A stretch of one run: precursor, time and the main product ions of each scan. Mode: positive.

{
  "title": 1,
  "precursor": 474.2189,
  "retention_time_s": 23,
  "masses": [132.101, 86.096, 133.105, 132.077, 163.062, 145.048, 279.038, 87.100, 254.159],
  "heights": [999, 454, 106, 101, 67, 52, 44, 36, 31]
}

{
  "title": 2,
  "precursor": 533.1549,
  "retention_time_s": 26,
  "masses": [362.098, 353.091, 272.064, 191.039, 263.060, 200.045, 281.072, 344.084, 279.039, 321.048, 182.035, 363.096, 273.065, 354.089],
  "heights": [999, 649, 366, 326, 242, 209, 154, 127, 120, 90, 64, 60, 58, 46]
}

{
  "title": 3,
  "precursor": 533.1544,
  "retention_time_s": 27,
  "masses": [362.096, 353.091, 272.065, 191.038, 200.043, 263.060, 281.072, 321.047, 279.039, 363.100, 344.087, 182.034, 161.026, 261.027],
  "heights": [999, 534, 458, 456, 413, 260, 231, 172, 134, 124, 87, 78, 71, 66]
}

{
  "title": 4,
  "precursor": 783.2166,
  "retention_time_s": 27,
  "masses": [163.060, 325.113, 145.049, 343.124, 164.063, 326.114, 164.106, 127.037, 91.039, 146.051, 381.085, 365.103, 362.094, 85.026],
  "heights": [999, 280, 259, 117, 95, 65, 59, 38, 38, 37, 36, 35, 32, 31]
}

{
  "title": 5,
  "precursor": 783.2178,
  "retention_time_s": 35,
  "masses": [163.060, 325.112, 145.048, 164.064, 127.037, 326.116, 91.037, 343.118],
  "heights": [999, 371, 171, 78, 60, 58, 46, 44]
}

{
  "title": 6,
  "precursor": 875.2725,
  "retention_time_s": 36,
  "masses": [362.097, 353.091, 533.159, 363.100, 189.124, 534.157, 281.069, 132.097],
  "heights": [999, 114, 88, 84, 68, 66, 46, 33]
}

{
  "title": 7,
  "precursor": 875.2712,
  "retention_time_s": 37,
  "masses": [362.096, 363.100, 533.154, 189.124, 365.104, 364.090, 533.653, 534.155, 272.065],
  "heights": [999, 142, 95, 69, 58, 43, 36, 35, 31]
}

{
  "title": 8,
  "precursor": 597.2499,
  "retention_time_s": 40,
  "masses": [175.122, 237.122, 148.110, 255.131, 365.101, 176.126, 238.127, 219.113, 254.102, 163.121, 321.049, 158.095, 149.113, 261.026],
  "heights": [999, 456, 415, 196, 170, 138, 130, 129, 59, 46, 44, 33, 31, 31]
}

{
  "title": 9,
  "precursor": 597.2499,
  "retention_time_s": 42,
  "masses": [175.123, 237.123, 148.112, 255.135, 219.113, 176.122, 238.125, 176.110, 365.105, 158.097, 149.113, 254.101, 204.090],
  "heights": [999, 464, 271, 184, 158, 138, 115, 107, 85, 74, 65, 45, 44]
}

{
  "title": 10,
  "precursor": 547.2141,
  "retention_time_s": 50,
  "masses": [188.070, 205.097, 365.106, 146.059, 189.072, 159.091],
  "heights": [999, 242, 143, 138, 125, 40]
}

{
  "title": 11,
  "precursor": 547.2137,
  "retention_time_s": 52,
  "masses": [188.070, 205.097, 146.060, 189.074, 365.104, 159.091, 206.102, 132.080],
  "heights": [999, 234, 171, 133, 122, 36, 32, 31]
}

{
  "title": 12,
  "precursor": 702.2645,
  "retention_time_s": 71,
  "masses": [365.105, 163.059, 145.048, 325.115, 366.112, 127.039],
  "heights": [999, 415, 120, 115, 62, 49]
}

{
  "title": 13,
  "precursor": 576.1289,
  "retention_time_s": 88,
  "masses": [254.033, 415.082, 236.024, 397.070, 210.043, 192.032, 228.054, 345.111, 327.103, 272.044, 218.013, 416.084, 398.074, 371.091],
  "heights": [999, 890, 550, 414, 376, 313, 308, 271, 270, 268, 191, 173, 117, 115]
}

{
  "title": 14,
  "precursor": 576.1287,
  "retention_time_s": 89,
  "masses": [254.033, 415.081, 236.022, 210.044, 397.072, 228.054, 272.044, 327.102, 218.013, 345.114, 192.033, 416.086, 105.033, 255.036],
  "heights": [999, 909, 521, 481, 398, 328, 283, 277, 229, 225, 207, 175, 149, 141]
}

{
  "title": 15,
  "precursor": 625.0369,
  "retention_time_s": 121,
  "masses": [622.029, 623.032, 540.006, 477.989, 558.018],
  "heights": [999, 178, 111, 41, 38]
}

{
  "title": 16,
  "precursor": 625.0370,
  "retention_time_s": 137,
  "masses": [622.029, 623.032, 540.006, 477.989, 558.016],
  "heights": [999, 182, 121, 49, 42]
}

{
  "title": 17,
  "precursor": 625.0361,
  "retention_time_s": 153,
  "masses": [622.029, 623.032, 540.006, 477.989, 558.015],
  "heights": [999, 179, 107, 44, 38]
}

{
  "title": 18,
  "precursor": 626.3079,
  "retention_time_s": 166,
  "masses": [623.032, 624.033, 541.008, 622.030, 384.272, 559.021, 478.992, 477.988, 540.004],
  "heights": [999, 282, 141, 81, 72, 49, 40, 35, 31]
}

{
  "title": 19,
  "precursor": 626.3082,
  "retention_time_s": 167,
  "masses": [623.031, 624.033, 541.007, 622.030, 384.271, 540.005, 559.018, 478.992, 542.009, 476.998, 241.082],
  "heights": [999, 232, 111, 65, 57, 43, 41, 33, 31, 31, 31]
}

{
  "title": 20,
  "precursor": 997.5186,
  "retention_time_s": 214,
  "masses": [569.293, 997.517, 570.292, 656.327, 865.466, 324.156, 657.327, 866.474, 437.233, 472.235, 411.195, 752.377, 524.269, 455.212],
  "heights": [999, 486, 351, 269, 202, 152, 123, 101, 98, 89, 80, 76, 71, 69]
}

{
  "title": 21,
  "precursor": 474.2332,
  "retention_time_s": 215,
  "masses": [260.112, 216.122, 474.229, 261.114, 156.076, 311.081, 286.129, 203.056, 318.984, 123.116, 353.086, 115.037, 159.028, 99.042],
  "heights": [999, 220, 160, 157, 103, 98, 93, 91, 86, 72, 60, 59, 51, 44]
}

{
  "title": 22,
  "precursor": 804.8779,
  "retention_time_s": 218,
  "masses": [302.134, 303.138, 244.130, 155.079, 70.065, 304.138, 365.104],
  "heights": [999, 243, 222, 71, 60, 50, 48]
}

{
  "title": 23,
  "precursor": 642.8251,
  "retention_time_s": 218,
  "masses": [302.134, 155.081, 303.138, 205.081, 528.274, 284.124, 629.327, 70.065, 401.205],
  "heights": [999, 164, 138, 75, 50, 36, 34, 31, 30]
}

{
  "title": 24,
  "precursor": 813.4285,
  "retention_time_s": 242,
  "masses": [284.123, 397.208, 642.346, 643.333, 496.274, 155.080, 230.113, 625.318, 256.130, 246.145, 492.261, 690.362, 369.210, 213.157],
  "heights": [999, 444, 297, 265, 208, 207, 204, 166, 165, 162, 156, 143, 131, 128]
}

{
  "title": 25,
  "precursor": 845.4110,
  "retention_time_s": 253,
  "masses": [183.149, 845.409, 415.235, 211.144, 205.097, 318.183, 188.069, 416.238, 268.165, 184.152, 743.363, 743.865, 212.146, 355.197],
  "heights": [999, 914, 554, 552, 201, 190, 189, 172, 138, 128, 118, 107, 95, 82]
}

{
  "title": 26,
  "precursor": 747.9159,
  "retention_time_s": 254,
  "masses": [662.865, 663.367, 355.161, 226.118, 663.866, 219.149, 654.351, 217.134, 198.125, 247.144, 654.855, 454.233, 120.079, 115.085],
  "heights": [999, 864, 556, 535, 343, 234, 170, 164, 162, 159, 142, 139, 139, 137]
}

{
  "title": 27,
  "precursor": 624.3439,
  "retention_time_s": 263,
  "masses": [622.029, 540.006, 477.989, 558.016],
  "heights": [999, 114, 46, 35]
}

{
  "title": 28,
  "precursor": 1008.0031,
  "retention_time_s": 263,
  "masses": [1008.002, 415.234, 211.144, 183.149, 325.188, 212.102, 416.237, 422.239, 845.407, 535.326, 546.277, 318.184, 950.957, 905.451],
  "heights": [999, 519, 264, 230, 162, 128, 126, 83, 77, 69, 61, 55, 54, 49]
}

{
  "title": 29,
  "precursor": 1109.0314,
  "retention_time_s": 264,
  "masses": [415.234, 1109.031, 212.102, 950.957, 951.459, 211.144, 416.236, 951.961, 183.150, 952.464, 845.915, 845.415, 422.241, 737.382],
  "heights": [999, 683, 458, 404, 395, 332, 255, 210, 206, 156, 132, 129, 116, 112]
}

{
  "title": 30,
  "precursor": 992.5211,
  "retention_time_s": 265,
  "masses": [990.550, 990.046, 654.385, 656.404, 136.074, 655.391, 274.094, 809.419, 654.892, 129.100, 623.323, 204.088, 126.055, 424.181],
  "heights": [999, 875, 142, 106, 85, 80, 73, 72, 66, 59, 56, 53, 46, 46]
}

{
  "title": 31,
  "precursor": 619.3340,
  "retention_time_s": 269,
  "masses": [219.149, 540.005, 120.080, 247.143, 227.102, 326.172, 477.989, 217.133, 558.018, 351.203, 245.128, 393.969, 475.993, 455.987],
  "heights": [999, 997, 849, 585, 500, 394, 352, 345, 322, 249, 225, 217, 199, 193]
}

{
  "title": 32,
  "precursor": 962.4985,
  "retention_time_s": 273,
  "masses": [548.271, 792.394, 962.501, 326.170, 793.401, 227.101, 549.274, 570.290, 471.225, 740.399, 245.131, 229.154, 217.134, 327.175],
  "heights": [999, 786, 640, 607, 458, 350, 308, 290, 251, 216, 162, 157, 154, 140]
}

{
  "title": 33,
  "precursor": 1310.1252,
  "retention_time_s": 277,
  "masses": [1310.125, 415.234, 718.341, 605.257, 690.345, 719.344, 416.237, 211.144, 534.217, 929.437, 183.149, 700.331, 546.271, 606.259],
  "heights": [999, 574, 412, 254, 154, 148, 138, 121, 88, 80, 79, 78, 77, 70]
}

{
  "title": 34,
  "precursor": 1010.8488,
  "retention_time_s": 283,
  "masses": [983.518, 284.125, 984.520, 397.206, 402.248, 503.292, 884.452, 703.411, 985.519, 690.364, 832.449, 633.824, 739.898, 625.320],
  "heights": [999, 500, 396, 361, 301, 280, 260, 229, 221, 209, 186, 181, 180, 171]
}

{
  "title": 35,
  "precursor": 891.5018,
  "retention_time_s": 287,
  "masses": [136.075, 292.128, 129.101, 197.127, 891.501, 181.097, 421.171, 342.239, 296.196, 169.134, 156.076, 211.145, 340.165, 217.133],
  "heights": [999, 834, 478, 473, 470, 415, 397, 371, 326, 320, 284, 260, 253, 251]
}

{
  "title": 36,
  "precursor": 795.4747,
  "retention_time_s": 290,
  "masses": [795.473, 280.165, 199.107, 217.133, 136.075, 231.170, 86.096, 227.102, 245.128, 169.133, 211.142, 129.102, 183.149, 209.091],
  "heights": [999, 838, 801, 784, 747, 733, 693, 675, 611, 597, 592, 583, 570, 557]
}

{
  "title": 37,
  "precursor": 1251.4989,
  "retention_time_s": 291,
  "masses": [638.350, 1142.620, 296.197, 340.162, 197.128, 941.536, 941.031, 1151.115, 1150.617, 537.306, 1142.110, 395.263, 337.224, 767.415],
  "heights": [999, 786, 757, 606, 565, 516, 495, 479, 478, 469, 469, 463, 461, 459]
}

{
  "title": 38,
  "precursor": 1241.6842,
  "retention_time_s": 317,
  "masses": [649.323, 1151.691, 1131.575, 136.075, 864.450, 730.953, 441.308, 734.376, 1131.075, 921.494, 807.907, 864.953, 808.411, 1152.695],
  "heights": [999, 999, 970, 913, 889, 866, 846, 845, 806, 784, 765, 726, 714, 702]
}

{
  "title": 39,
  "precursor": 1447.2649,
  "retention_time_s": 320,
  "masses": [1151.689, 731.454, 730.951, 226.156, 441.309, 1152.698, 1094.680, 217.133, 731.955, 211.143, 245.128, 231.169, 136.076, 197.128],
  "heights": [999, 979, 928, 854, 840, 756, 713, 711, 640, 607, 587, 568, 490, 483]
}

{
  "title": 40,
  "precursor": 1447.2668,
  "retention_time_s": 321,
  "masses": [730.954, 731.455, 1151.694, 217.135, 441.308, 1152.699, 226.154, 1094.676, 233.096, 731.959, 245.128, 211.144, 277.085, 231.169],
  "heights": [999, 907, 858, 833, 759, 599, 532, 519, 462, 432, 426, 400, 400, 349]
}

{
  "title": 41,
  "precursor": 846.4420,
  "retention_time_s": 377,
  "masses": [437.194, 119.085, 415.212, 135.079, 281.137, 438.198, 416.215, 136.082, 120.088, 282.142, 432.238],
  "heights": [999, 567, 491, 263, 192, 132, 110, 47, 47, 39, 30]
}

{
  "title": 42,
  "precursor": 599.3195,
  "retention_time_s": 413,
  "masses": [339.290, 340.292, 155.010, 265.256, 98.984, 121.102, 95.083, 261.034],
  "heights": [999, 318, 160, 62, 55, 40, 35, 33]
}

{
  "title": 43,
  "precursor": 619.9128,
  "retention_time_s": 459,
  "masses": [540.006, 558.016, 477.990, 475.995, 393.968, 455.990, 415.975, 413.978, 331.955, 323.257, 541.005, 351.961, 289.943, 457.980],
  "heights": [999, 353, 353, 195, 185, 168, 136, 119, 90, 89, 88, 72, 71, 70]
}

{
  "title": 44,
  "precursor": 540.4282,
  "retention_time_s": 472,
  "masses": [340.322, 341.325, 283.263, 540.426, 123.113, 284.269, 366.334, 102.091],
  "heights": [999, 272, 225, 218, 100, 70, 58, 51]
}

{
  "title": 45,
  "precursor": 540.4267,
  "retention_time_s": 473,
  "masses": [340.322, 283.263, 540.427, 341.324, 123.114, 102.088, 366.334, 284.267, 300.284, 342.328],
  "heights": [999, 348, 201, 201, 133, 103, 82, 77, 38, 31]
}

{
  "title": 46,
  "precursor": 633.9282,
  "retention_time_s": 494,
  "masses": [133.085, 89.061, 177.108, 188.104, 166.090, 131.071],
  "heights": [999, 491, 252, 223, 186, 159]
}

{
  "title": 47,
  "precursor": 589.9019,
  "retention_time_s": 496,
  "masses": [133.085, 184.074, 587.547, 89.058, 377.212, 177.109, 333.190, 85.103, 124.082],
  "heights": [999, 775, 755, 569, 511, 390, 347, 257, 224]
}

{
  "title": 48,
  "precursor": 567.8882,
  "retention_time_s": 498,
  "masses": [282.281, 310.310, 311.310, 299.314, 133.085, 188.103, 283.283, 89.058, 124.080, 327.337],
  "heights": [999, 724, 178, 171, 168, 159, 146, 134, 131, 125]
}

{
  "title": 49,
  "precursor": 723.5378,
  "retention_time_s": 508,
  "masses": [393.261, 721.508, 394.264, 365.265, 353.265, 379.280, 184.073, 365.106, 366.265, 395.272, 367.249],
  "heights": [999, 444, 216, 162, 123, 87, 72, 62, 50, 50, 44]
}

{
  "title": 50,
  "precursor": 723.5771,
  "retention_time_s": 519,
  "masses": [379.281, 367.283, 380.287, 365.107, 368.284, 381.260, 382.261, 184.074],
  "heights": [999, 355, 248, 130, 124, 41, 35, 31]
}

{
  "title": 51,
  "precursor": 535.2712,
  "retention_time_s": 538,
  "masses": [535.270, 365.105, 282.282, 507.269, 168.038],
  "heights": [999, 61, 60, 60, 54]
}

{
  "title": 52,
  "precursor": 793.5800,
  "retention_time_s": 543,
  "masses": [421.293, 395.278, 422.296, 605.550, 606.555, 423.296, 396.281, 341.307],
  "heights": [999, 281, 277, 230, 83, 56, 42, 31]
}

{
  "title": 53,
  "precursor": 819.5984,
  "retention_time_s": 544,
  "masses": [421.293, 422.295, 184.072, 423.300, 365.107],
  "heights": [999, 235, 140, 51, 31]
}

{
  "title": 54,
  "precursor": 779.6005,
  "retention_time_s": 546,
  "masses": [421.293, 422.295, 381.297, 423.302, 184.073, 365.109, 382.305],
  "heights": [999, 256, 172, 51, 47, 43, 38]
}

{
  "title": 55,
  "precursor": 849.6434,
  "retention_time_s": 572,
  "masses": [449.323, 423.308, 450.327, 424.314, 425.318],
  "heights": [999, 497, 290, 111, 32]
}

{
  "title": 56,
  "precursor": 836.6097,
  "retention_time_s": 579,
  "masses": [494.493, 512.504, 256.263, 495.499, 513.505, 274.275, 238.251, 257.265, 476.482, 449.327, 496.498, 514.509, 284.292, 365.105],
  "heights": [999, 588, 392, 379, 223, 127, 121, 72, 58, 57, 53, 51, 36, 33]
}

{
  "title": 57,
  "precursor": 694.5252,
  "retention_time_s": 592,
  "masses": [694.523, 184.073, 365.104],
  "heights": [999, 105, 48]
}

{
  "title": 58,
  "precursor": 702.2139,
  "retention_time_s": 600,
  "masses": [355.070, 299.061, 223.064, 359.028, 356.070, 285.009, 225.045, 371.102, 429.089, 360.029, 300.058, 224.062, 357.068, 365.103],
  "heights": [999, 482, 473, 436, 341, 314, 299, 235, 194, 175, 175, 153, 145, 131]
}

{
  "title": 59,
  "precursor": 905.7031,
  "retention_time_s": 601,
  "masses": [477.356, 451.340, 478.361, 452.345, 479.358],
  "heights": [999, 329, 269, 78, 49]
}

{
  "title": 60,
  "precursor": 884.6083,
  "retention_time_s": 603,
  "masses": [884.608, 451.345, 452.346],
  "heights": [999, 24, 22]
}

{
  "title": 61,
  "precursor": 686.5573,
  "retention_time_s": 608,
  "masses": [250.253, 251.256, 506.493, 268.264, 264.269, 238.252, 668.549, 507.496, 669.551, 488.483, 269.267, 252.264],
  "heights": [999, 186, 173, 135, 116, 99, 73, 58, 47, 43, 43, 36]
}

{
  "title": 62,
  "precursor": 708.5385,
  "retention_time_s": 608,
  "masses": [708.538, 365.108, 184.073, 571.483],
  "heights": [999, 110, 64, 54]
}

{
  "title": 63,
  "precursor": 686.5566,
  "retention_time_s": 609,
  "masses": [250.251, 251.257, 184.074, 264.269, 506.488, 488.486, 268.264, 238.253, 269.265, 365.107, 265.272, 507.497, 668.546],
  "heights": [999, 151, 137, 108, 86, 76, 75, 69, 59, 49, 47, 47, 43]
}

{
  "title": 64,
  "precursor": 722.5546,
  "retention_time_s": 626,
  "masses": [722.555],
  "heights": [999]
}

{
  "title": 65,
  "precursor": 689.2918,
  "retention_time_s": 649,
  "masses": [521.381, 522.385, 547.395, 265.143, 411.352, 433.323, 190.904, 243.160],
  "heights": [999, 282, 110, 84, 64, 49, 43, 43]
}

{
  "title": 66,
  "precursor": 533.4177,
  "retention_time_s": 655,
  "masses": [533.418, 365.104, 282.278, 366.104, 381.801, 262.253, 339.292],
  "heights": [999, 664, 131, 102, 73, 54, 48]
}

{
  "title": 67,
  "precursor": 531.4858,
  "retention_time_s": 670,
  "masses": [365.105, 531.487, 366.107, 367.114],
  "heights": [999, 463, 209, 52]
}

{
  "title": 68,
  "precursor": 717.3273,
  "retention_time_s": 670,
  "masses": [549.413, 550.417, 365.106, 411.352, 551.417, 383.313, 547.436, 349.229],
  "heights": [999, 405, 100, 87, 78, 71, 51, 46]
}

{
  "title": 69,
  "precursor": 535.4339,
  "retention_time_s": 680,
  "masses": [264.269, 535.435, 365.107, 282.279, 252.268, 265.272, 283.280, 253.274, 520.511, 366.110, 336.806, 299.305, 236.239],
  "heights": [999, 364, 300, 210, 153, 138, 58, 46, 42, 39, 36, 35, 32]
}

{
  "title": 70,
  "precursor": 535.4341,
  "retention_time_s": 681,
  "masses": [535.432, 264.269, 282.281, 265.274, 365.105, 236.238, 252.272, 336.801, 257.205],
  "heights": [999, 914, 242, 105, 90, 87, 67, 61, 43]
}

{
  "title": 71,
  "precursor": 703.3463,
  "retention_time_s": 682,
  "masses": [535.434, 536.437, 701.532, 537.441, 365.100],
  "heights": [999, 491, 485, 101, 70]
}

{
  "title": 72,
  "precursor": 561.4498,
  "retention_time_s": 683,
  "masses": [561.450, 559.519, 257.212, 365.107],
  "heights": [999, 166, 57, 45]
}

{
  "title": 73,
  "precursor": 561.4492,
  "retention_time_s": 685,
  "masses": [561.450, 559.516, 365.105],
  "heights": [999, 241, 78]
}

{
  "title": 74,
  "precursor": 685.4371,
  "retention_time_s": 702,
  "masses": [685.434, 365.112],
  "heights": [999, 48]
}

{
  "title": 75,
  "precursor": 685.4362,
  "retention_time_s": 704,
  "masses": [685.436, 497.264],
  "heights": [999, 6]
}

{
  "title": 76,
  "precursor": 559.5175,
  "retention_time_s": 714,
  "masses": [559.518, 365.107, 87.976],
  "heights": [999, 46, 17]
}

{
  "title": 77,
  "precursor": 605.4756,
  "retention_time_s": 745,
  "masses": [605.477, 495.441, 355.287, 383.315, 327.253, 517.428, 496.442, 377.267, 95.084, 183.175, 356.288, 299.223, 321.201, 518.428],
  "heights": [999, 181, 162, 127, 118, 89, 84, 83, 69, 63, 63, 62, 42, 38]
}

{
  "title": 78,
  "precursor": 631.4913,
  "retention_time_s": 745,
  "masses": [631.492, 327.253, 521.457, 431.319, 409.344, 522.464, 349.234, 543.443, 375.261, 353.271, 629.504],
  "heights": [999, 101, 99, 89, 78, 78, 64, 38, 37, 36, 36]
}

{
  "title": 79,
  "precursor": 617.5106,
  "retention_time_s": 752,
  "masses": [617.510, 540.001, 558.019, 615.576, 477.992],
  "heights": [999, 250, 155, 142, 113]
}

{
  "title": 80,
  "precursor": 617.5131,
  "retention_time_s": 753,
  "masses": [617.514, 615.577, 540.005, 558.014, 365.106, 351.966, 477.997],
  "heights": [999, 413, 338, 193, 121, 109, 98]
}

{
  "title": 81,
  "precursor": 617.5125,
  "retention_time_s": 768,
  "masses": [617.513, 540.000, 615.572, 477.993, 195.973, 395.971, 509.443, 558.012, 237.978, 313.271],
  "heights": [999, 544, 435, 426, 234, 209, 196, 180, 178, 173]
}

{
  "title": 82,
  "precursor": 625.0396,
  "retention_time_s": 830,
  "masses": [622.029, 623.032, 540.006, 477.989, 558.017],
  "heights": [999, 177, 109, 46, 37]
}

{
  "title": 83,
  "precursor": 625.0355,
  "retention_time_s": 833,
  "masses": [622.029, 623.031, 540.006, 477.990, 558.016],
  "heights": [999, 186, 116, 41, 36]
}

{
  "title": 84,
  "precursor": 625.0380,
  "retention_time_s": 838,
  "masses": [622.028, 623.031, 540.006, 477.989, 558.016],
  "heights": [999, 180, 115, 45, 36]
}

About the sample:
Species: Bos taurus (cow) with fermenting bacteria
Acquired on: maXis
This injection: material: milk with yogurt culture; extract: ethanol-water (19:1); method: C18 reverse phase, positive ESI, maXis Impact; brand: homemade (Horizon milk + Voskos yogurt)
Title: Sytem wide MS class 2018 Food group 4 milk yogurt
Keywords: yogurt, milk, food, GFOP
